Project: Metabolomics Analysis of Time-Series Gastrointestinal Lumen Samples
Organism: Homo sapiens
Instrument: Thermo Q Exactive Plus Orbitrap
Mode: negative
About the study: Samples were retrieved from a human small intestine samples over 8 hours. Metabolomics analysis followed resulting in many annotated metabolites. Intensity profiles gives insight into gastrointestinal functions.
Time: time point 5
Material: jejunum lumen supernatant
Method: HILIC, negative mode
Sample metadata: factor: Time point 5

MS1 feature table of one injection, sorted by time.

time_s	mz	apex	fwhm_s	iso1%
689	170.832	2.4e5	72	-
689	126.879	1.7e5	51	-
689	75.007	1.0e5	1	-
690	128.876	1.1e5	5	-
690	132.866	3.6e5	3	-
690	152.977	1.9e5	14	2
692	75.007	1.1e5	4	-
692	152.977	2.2e5	2	-
693	96.968	1.5e5	6	-
693	132.866	3.9e5	3	-
694	112.984	4.1e5	1	3
694	154.973	3.1e5	5	-
694	102.947	2.8e5	2	-
694	75.007	1.0e5	2	-
695	154.973	3.1e5	1	-
695	132.866	3.7e5	2	-
697	128.973	1.1e5	1	7
697	112.984	4.0e5	4	-
697	152.977	2.7e5	5	-
697	115.002	1.1e5	2	-
697	132.866	3.7e5	2	-
697	89.023	3.4e5	6	-
697	161.044	3.0e5	14	-
698	87.007	9.7e4	12	-
698	96.968	1.5e5	5	-
699	132.866	3.7e5	1	-
699	102.947	2.9e5	5	-
699	256.954	5.8e5	43	-
699	128.973	1.1e5	2	-
700	89.023	3.3e5	3	-
700	152.977	2.8e5	3	-
701	160.841	5.9e5	1	-
701	128.973	1.1e5	2	-
702	154.973	4.2e5	6	-
702	112.984	3.7e5	2	-
702	89.023	3.5e5	3	-
702	75.007	1.0e5	4	-
702	132.866	4.1e5	2	-
703	160.841	6.1e5	2	-
703	112.984	3.7e5	2	-
703	161.044	2.8e5	2	-
703	101.023	1.3e5	1	-
703	75.007	1.1e5	3	-
703	146.937	8.0e5	50	3
703	154.973	4.3e5	8	-
703	152.977	3.1e5	3	-
704	230.955	6.1e5	41	-
704	228.959	1.6e5	41	-
704	206.972	6.0e5	34	-
705	128.973	1.3e5	7	-
706	160.841	6.2e5	3	-
706	102.947	2.9e5	3	-
706	132.866	4.2e5	3	-
706	112.984	3.8e5	2	-
706	152.977	3.1e5	6	-
707	161.044	2.7e5	4	-
707	115.002	1.0e5	7	-
707	289.936	1.9e5	38	3
707	75.007	1.2e5	3	-
707	89.023	3.3e5	5	-
708	102.947	2.9e5	3	-
708	204.955	2.3e5	42	-
708	132.866	4.6e5	3	-
709	112.984	3.6e5	3	-
709	190.927	8.7e5	136	-
709	160.841	7.7e5	5	-
709	128.973	1.1e5	2	-
709	115.002	1.1e5	3	-
709	232.987	9.6e4	34	-
710	75.007	1.0e5	2	-
711	154.973	3.9e5	1	-
711	128.973	1.1e5	13	-
711	102.947	3.0e5	2	-
711	89.023	3.5e5	4	-
712	152.977	2.4e5	4	-
712	87.007	9.9e4	6	-
712	132.866	4.4e5	3	-
712	112.984	3.8e5	3	-
713	89.023	3.0e5	1	-
713	160.841	7.4e5	1	-
714	161.044	2.9e5	7	-
714	112.984	3.8e5	2	-
714	102.947	2.7e5	2	-
715	132.866	4.8e5	2	-
715	89.023	3.2e5	3	-
715	160.841	8.0e5	2	-
715	115.002	9.6e4	8	-
716	154.973	2.8e5	1	-
716	102.947	2.6e5	1	-
716	161.044	2.7e5	7	-
716	101.023	1.5e5	25	-
717	102.947	2.6e5	5	-
718	132.866	4.8e5	5	-
718	112.984	4.2e5	2	-
718	178.956	1.4e5	51	-
719	160.841	8.3e5	4	-
720	89.023	3.1e5	2	-
720	75.007	1.1e5	2	-
720	112.984	4.1e5	3	-
720	134.864	4.1e5	133	-
721	89.023	3.4e5	1	-
722	115.002	9.8e4	15	-
722	75.007	9.4e4	1	-
722	161.044	2.7e5	2	-
723	102.947	2.5e5	5	-
725	112.984	4.6e5	1	-
725	89.023	3.2e5	7	-
725	136.862	1.4e5	144	-
725	152.977	1.0e5	1	-
725	111.007	1.2e5	55	-
726	152.977	9.6e4	3	-
727	75.007	9.9e4	5	-
728	132.866	4.9e5	5	-
728	102.947	2.5e5	3	-
728	154.973	1.3e5	10	-
728	75.007	9.9e4	1	-
729	101.023	1.4e5	7	-
729	112.984	4.7e5	4	-
729	89.023	3.2e5	4	-
729	75.007	9.7e4	1	-
729	102.947	2.3e5	4	-
730	132.866	4.6e5	2	-
732	75.007	1.0e5	3	-
732	112.984	5.0e5	5	-
733	146.937	6.3e5	40	-
733	96.968	1.3e5	10	-
733	132.866	4.5e5	2	-
733	89.023	3.1e5	1	-
734	102.947	2.1e5	8	-
735	89.023	3.3e5	2	-
735	112.984	5.2e5	2	-
736	87.007	1.0e5	16	-
737	112.984	5.4e5	1	-
737	132.866	4.0e5	1	-
737	89.023	3.2e5	1	-
737	75.007	1.1e5	3	-
738	75.007	9.4e4	1	-
738	96.968	1.3e5	11	-
739	89.023	3.3e5	2	-
739	132.866	4.2e5	1	-
740	112.984	5.4e5	3	-
740	132.866	4.1e5	1	-
741	132.866	4.1e5	2	-
741	102.955	9.8e4	8	-
741	112.984	5.6e5	2	-
742	89.023	3.4e5	3	-
742	102.947	1.9e5	1	-
742	102.955	1.0e5	2	-
743	112.984	5.6e5	1	-
743	75.007	1.1e5	6	-
743	132.866	4.2e5	5	-
743	102.947	1.9e5	3	-
744	89.023	3.3e5	2	-
745	161.044	2.5e5	4	-
745	102.955	1.1e5	1	-
745	89.023	3.2e5	2	-
746	102.947	1.9e5	5	-
746	126.879	1.4e5	51	-
747	87.007	1.1e5	8	-
747	112.984	6.0e5	5	-
748	89.023	3.6e5	2	-
748	161.044	2.5e5	7	-
748	132.866	4.2e5	4	-
748	102.955	1.3e5	4	-
749	89.023	3.3e5	2	-
749	61.987	9.0e4	2	-
750	96.968	1.3e5	49	-
750	102.955	1.3e5	2	-
750	75.007	1.0e5	3	-
751	112.984	6.5e5	4	-
751	102.955	1.3e5	1	-
752	61.987	9.8e4	5	-
752	112.984	6.3e5	1	-
752	89.023	3.4e5	1	-
753	75.007	1.1e5	2	-
753	132.866	3.9e5	3	-
753	102.955	1.5e5	2	-
755	102.955	1.4e5	1	-
755	111.007	9.8e4	13	-
755	89.023	3.4e5	4	-
756	112.984	6.7e5	3	-
756	87.007	1.0e5	21	-
756	180.898	1.6e5	145	-
757	112.984	6.7e5	2	-
757	158.845	1.3e5	81	-
758	132.866	3.9e5	2	-
758	89.023	3.2e5	2	-
758	112.984	6.9e5	1	-
760	132.866	3.6e5	3	-
760	89.023	3.4e5	2	-
760	75.007	1.0e5	3	-
760	112.984	6.9e5	2	-
761	75.007	9.4e4	1	-
761	112.984	7.1e5	1	-
762	101.023	1.5e5	18	-
762	89.023	3.2e5	1	-
763	89.023	3.7e5	1	-
763	75.007	1.1e5	2	-
764	89.023	3.2e5	1	-
764	75.007	9.5e4	1	-
765	102.955	1.9e5	9	-
765	132.866	3.6e5	3	-
765	89.023	3.4e5	2	-
765	161.044	2.7e5	14	-
766	92.926	1.0e5	5	-
766	164.835	5.4e5	85	-
767	132.866	3.6e5	2	-
767	92.926	1.1e5	2	-
767	116.927	9.5e4	19	-
767	89.023	3.2e5	1	-
768	112.984	7.5e5	3	-
769	102.955	1.9e5	2	-
769	116.927	1.0e5	2	-
770	89.023	3.4e5	2	-
770	132.866	3.5e5	2	-
770	116.927	1.0e5	1	-
771	75.007	1.1e5	5	-
771	89.023	3.3e5	3	-
771	161.044	2.6e5	11	-
771	112.984	7.6e5	2	-
771	132.866	3.4e5	2	-
771	92.926	1.2e5	2	-
772	102.955	2.1e5	1	-
772	75.007	1.1e5	2	-
773	89.023	3.5e5	1	-
773	92.926	1.3e5	2	-
773	102.955	2.1e5	2	-
773	116.927	1.2e5	1	-
773	240.910	9.8e4	91	-
774	112.984	7.9e5	3	-
774	89.023	3.5e5	2	-
774	75.007	1.0e5	1	-
776	132.866	3.6e5	3	-
776	92.926	1.4e5	3	-
776	89.023	3.6e5	3	-
777	75.007	1.1e5	6	-
777	65.013	1.0e5	4	-
777	146.937	3.1e5	4	-
777	94.924	1.1e5	2	-
778	132.866	3.3e5	3	-
778	94.923	1.0e5	2	-
779	112.984	7.9e5	1	-
779	116.927	1.4e5	5	-
780	89.023	3.4e5	1	-
780	112.984	8.0e5	1	-
780	161.044	2.6e5	3	-
780	75.007	1.0e5	1	-
781	132.866	3.5e5	1	-
782	89.023	3.5e5	4	-
782	75.007	1.0e5	2	-
783	132.866	3.2e5	2	-
783	102.955	2.4e5	5	-
783	116.927	1.6e5	4	-
783	112.984	8.2e5	2	-
783	92.926	1.8e5	7	-
784	65.013	9.5e4	5	-
784	132.866	3.2e5	2	-
784	75.007	1.1e5	2	-
786	75.007	1.0e5	2	-
786	102.947	9.2e4	12	-
786	132.866	3.4e5	1	-
786	65.013	1.1e5	4	-
787	112.984	8.1e5	1	-
787	161.044	2.6e5	11	-
787	89.023	3.4e5	1	-
787	87.007	9.5e4	6	-
788	112.984	8.1e5	3	-
788	89.023	3.4e5	1	-
788	102.955	2.6e5	5	-
789	132.866	3.2e5	3	-
789	116.927	1.9e5	7	-
789	89.023	3.6e5	4	-
789	92.926	2.1e5	9	-
790	65.013	1.3e5	11	-
792	102.955	2.7e5	3	-
793	102.955	2.5e5	1	-
793	92.926	2.1e5	1	-
794	89.023	3.5e5	1	-
794	132.866	3.0e5	3	-
794	116.927	2.3e5	5	-
794	75.007	1.1e5	5	-
794	112.984	8.3e5	2	-
794	102.955	2.6e5	1	-
794	89.023	3.4e5	2	-
796	104.952	9.6e4	4	-
796	75.007	9.8e4	2	-
797	132.866	3.1e5	4	-
797	87.007	9.4e4	3	-
798	89.023	3.4e5	4	-
799	112.984	8.3e5	6	-
799	102.955	2.8e5	7	-
799	96.968	1.1e5	14	-
799	75.007	9.9e4	2	-
800	101.023	1.5e5	53	-
800	87.007	9.8e4	9	-
800	75.007	9.6e4	2	-
801	75.007	1.0e5	2	-
802	102.955	2.5e5	1	-
802	104.952	9.7e4	2	-
803	104.952	9.9e4	2	-
805	112.984	8.4e5	5	-
805	102.955	2.8e5	3	-
805	89.023	3.6e5	3	-
805	104.952	9.7e4	2	-
806	75.007	1.1e5	5	-
807	104.952	9.3e4	1	-
809	89.023	3.8e5	4	-
809	102.955	2.8e5	4	-
809	87.007	9.3e4	1	-
809	92.926	2.9e5	16	-
809	75.007	1.0e5	3	-
809	102.955	2.6e5	2	-
810	161.044	2.5e5	18	-
810	102.955	2.9e5	1	-
811	89.023	3.6e5	3	-
811	112.984	7.7e5	2	-
811	161.044	2.5e5	4	-
811	104.952	1.0e5	5	-
812	164.835	2.6e5	17	-
813	89.023	3.5e5	2	-
813	160.841	8.7e5	7	-
813	100.932	1.4e5	14	-
814	102.955	2.8e5	1	-
814	87.007	9.8e4	5	-
814	132.866	2.7e5	3	-
814	112.984	7.6e5	1	-
814	75.007	1.2e5	4	-
815	104.952	9.5e4	1	-
815	89.023	3.4e5	2	-
815	102.955	2.9e5	1	-
815	133.013	8.7e5	1	-
815	104.952	9.6e4	1	-
816	112.984	7.7e5	4	-
816	89.023	3.6e5	1	-
816	87.007	9.8e4	3	-
816	75.007	9.7e4	1	-
816	102.955	2.7e5	2	-
817	100.932	1.6e5	3	-
817	89.023	3.5e5	1	-
818	132.866	2.4e5	18	-
818	104.952	9.6e4	4	-
818	91.002	8.9e5	5	-
818	89.023	3.3e5	1	-
819	92.926	3.4e5	12	-
819	102.955	2.7e5	2	-
819	100.932	1.8e5	2	-
820	61.987	2.1e5	6	-
820	89.023	3.7e5	4	-
821	112.984	7.4e5	2	-
821	160.841	7.1e5	8	-
821	102.955	2.7e5	1	-
821	104.952	9.5e4	2	-
821	133.013	8.9e5	2	-
822	100.932	2.0e5	2	-
823	112.984	7.4e5	3	-
823	102.955	2.8e5	2	-
823	75.007	1.0e5	1	-
823	100.932	2.0e5	1	-
824	89.023	3.6e5	3	-
824	104.952	9.7e4	2	-
824	115.919	1.5e5	16	-
825	133.013	9.0e5	3	5
825	92.926	3.5e5	3	-
825	102.955	2.8e5	2	-
825	104.952	9.0e4	2	-
826	133.013	8.7e5	1	5
826	102.955	2.7e5	4	-
826	75.007	1.1e5	4	-
827	112.984	7.3e5	5	-
827	115.919	1.7e5	1	-
828	100.932	2.4e5	5	-
828	101.023	1.3e5	37	-
828	104.952	9.3e4	13	-
829	119.945	9.3e4	11	-
830	161.044	2.5e5	9	-
830	75.007	1.1e5	4	-
830	102.955	2.7e5	1	-
830	89.023	3.7e5	4	-
830	160.841	5.0e5	2	-
830	255.821	2.0e5	54	-
830	257.818	1.8e5	58	-
831	75.007	1.0e5	1	-
832	112.984	6.9e5	3	-
832	102.955	2.5e5	4	-
832	115.919	1.9e5	5	-
832	87.007	9.9e4	14	-
833	89.023	3.5e5	4	-
834	112.984	6.8e5	2	-
834	133.013	8.7e5	2	5
834	61.987	2.4e5	12	-
835	102.955	2.3e5	1	-
835	75.007	1.1e5	7	-
836	115.919	2.4e5	1	-
836	112.984	6.9e5	6	-
836	89.023	3.5e5	2	-
836	102.955	2.5e5	5	-
837	132.866	1.9e5	15	-
838	160.841	3.3e5	3	-
838	89.023	3.2e5	3	-
839	133.013	8.6e5	2	-
